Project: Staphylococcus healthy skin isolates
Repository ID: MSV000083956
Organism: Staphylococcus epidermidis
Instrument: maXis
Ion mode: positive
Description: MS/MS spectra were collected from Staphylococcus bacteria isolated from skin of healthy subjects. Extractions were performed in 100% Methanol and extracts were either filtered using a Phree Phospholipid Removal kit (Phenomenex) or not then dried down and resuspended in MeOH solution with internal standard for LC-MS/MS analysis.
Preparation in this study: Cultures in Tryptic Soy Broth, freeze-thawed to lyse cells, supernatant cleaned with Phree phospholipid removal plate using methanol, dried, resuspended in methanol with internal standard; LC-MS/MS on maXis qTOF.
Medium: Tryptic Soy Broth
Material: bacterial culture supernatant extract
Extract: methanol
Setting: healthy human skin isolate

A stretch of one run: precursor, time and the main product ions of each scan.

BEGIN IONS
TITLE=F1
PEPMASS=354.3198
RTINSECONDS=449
95.0137 73
115.0839 68
117.0648 70
313.2904 56
325.0882 51
331.2877 79
332.3103 85
335.2926 56
336.2894 100
338.2309 42
END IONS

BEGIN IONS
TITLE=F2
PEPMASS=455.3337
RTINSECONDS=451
147.1206 51
246.0695 27
338.9478 36
373.2294 30
437.3674 24
453.3174 100
453.6949 10
END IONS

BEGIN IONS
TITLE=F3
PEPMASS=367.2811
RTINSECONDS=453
147.0870 11
218.2019 6
253.7466 3
287.0602 10
365.1588 10
365.3368 12
367.2762 100
END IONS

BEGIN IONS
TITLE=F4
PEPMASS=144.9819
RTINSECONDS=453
121.9654 95
131.9646 8
144.9801 100
END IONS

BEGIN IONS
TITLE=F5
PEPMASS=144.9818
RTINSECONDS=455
103.9429 11
103.9572 10
121.9645 80
131.9700 15
144.9806 100
END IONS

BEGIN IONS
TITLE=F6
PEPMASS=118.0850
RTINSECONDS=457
88.0862 16
118.0845 100
END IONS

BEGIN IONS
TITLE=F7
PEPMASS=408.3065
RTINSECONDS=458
109.0129 33
122.0559 34
236.1385 44
236.1597 100
248.1631 27
249.1712 24
250.1542 53
250.1758 83
267.1745 25
406.3339 24
END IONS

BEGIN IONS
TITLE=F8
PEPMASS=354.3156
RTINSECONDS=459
157.1077 64
175.0834 48
196.8715 89
230.1289 55
245.2159 73
261.2205 100
319.3043 74
321.3186 94
331.2999 58
332.2846 59
END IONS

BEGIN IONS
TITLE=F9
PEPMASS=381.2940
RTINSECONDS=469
132.1074 100
167.1428 47
209.0787 82
338.3192 68
347.8326 79
END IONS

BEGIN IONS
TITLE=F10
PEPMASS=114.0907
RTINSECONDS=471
114.0770 34
114.0918 100
END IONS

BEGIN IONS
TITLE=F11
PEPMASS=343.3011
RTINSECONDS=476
187.1381 19
321.0487 13
325.2815 100
326.8049 5
327.2941 28
333.7715 10
341.3061 22
END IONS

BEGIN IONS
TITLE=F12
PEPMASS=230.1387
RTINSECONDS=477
117.9633 100
148.0714 100
171.0940 100
181.0905 88
184.0863 71
213.1128 27
END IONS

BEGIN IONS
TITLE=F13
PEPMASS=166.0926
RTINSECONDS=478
99.7333 5
120.0803 20
155.7632 6
166.0939 100
END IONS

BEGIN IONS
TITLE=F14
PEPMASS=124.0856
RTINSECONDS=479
123.0536 9
123.9675 11
124.0404 20
124.0874 100
END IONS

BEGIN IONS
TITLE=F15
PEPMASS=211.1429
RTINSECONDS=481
210.0158 10
211.0387 6
211.0824 11
211.1444 100
END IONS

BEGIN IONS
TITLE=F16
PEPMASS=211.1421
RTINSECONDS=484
184.9659 20
193.1349 17
194.1154 9
211.1401 100
END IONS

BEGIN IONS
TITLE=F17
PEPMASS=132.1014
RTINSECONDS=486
86.0924 65
115.9574 32
121.9654 100
122.1641 12
END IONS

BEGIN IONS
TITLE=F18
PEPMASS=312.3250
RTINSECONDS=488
222.1088 7
255.1226 28
270.2232 16
270.2598 21
270.2849 25
289.2624 22
310.3152 100
END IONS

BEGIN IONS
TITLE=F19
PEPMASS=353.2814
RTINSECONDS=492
99.0510 67
114.0262 45
147.0839 73
159.1131 48
192.9113 47
314.2969 61
331.3051 98
331.7053 48
349.2992 49
351.2332 100
END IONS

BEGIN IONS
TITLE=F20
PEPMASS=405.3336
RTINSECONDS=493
86.0607 5
184.8926 6
249.1024 4
264.9780 7
317.1594 6
369.3124 3
403.3069 4
405.3325 100
END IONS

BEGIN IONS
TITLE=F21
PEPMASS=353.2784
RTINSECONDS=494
177.0962 52
196.8649 39
230.1436 44
237.1125 45
255.0837 36
267.0058 57
309.3141 31
331.3114 100
349.3124 65
351.2458 92
END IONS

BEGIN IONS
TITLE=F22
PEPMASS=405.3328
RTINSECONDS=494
101.0614 27
119.0827 6
192.1413 14
349.1690 16
367.2906 12
371.2951 12
403.1944 13
403.2950 11
403.3643 14
405.3305 100
END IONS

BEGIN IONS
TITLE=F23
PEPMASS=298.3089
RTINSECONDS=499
163.1272 95
177.0482 53
195.0691 100
240.1501 56
244.8053 68
258.2838 25
281.1369 55
281.2233 53
END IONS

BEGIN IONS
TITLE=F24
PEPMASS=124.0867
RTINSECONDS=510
123.7086 3
124.0125 3
124.0583 10
124.0872 100
124.2911 2
END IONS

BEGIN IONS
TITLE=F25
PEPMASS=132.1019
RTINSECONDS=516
86.0962 64
87.1026 10
121.9435 7
121.9671 56
132.0991 100
END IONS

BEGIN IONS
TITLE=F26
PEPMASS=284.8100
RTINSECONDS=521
189.0948 36
222.8686 62
236.8714 79
265.2625 64
283.2456 41
283.2758 100
END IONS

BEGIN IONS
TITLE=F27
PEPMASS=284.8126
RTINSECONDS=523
80.9451 100
157.0997 73
193.1207 63
264.9696 58
283.1594 37
END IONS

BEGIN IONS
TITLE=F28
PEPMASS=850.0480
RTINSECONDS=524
117.0892 28
208.9095 21
226.9915 17
295.0689 19
546.8275 19
606.5917 18
807.9639 47
808.0105 100
810.0271 26
848.4026 23
END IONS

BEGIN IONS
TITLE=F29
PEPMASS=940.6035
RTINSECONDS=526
219.1654 3
301.1831 5
527.2428 4
583.3846 3
631.4034 9
661.3993 7
662.4116 4
937.5659 12
938.5927 6
940.5956 100
END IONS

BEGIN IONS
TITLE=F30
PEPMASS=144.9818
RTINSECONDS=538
121.9427 5
121.9660 100
131.9576 7
144.9791 94
END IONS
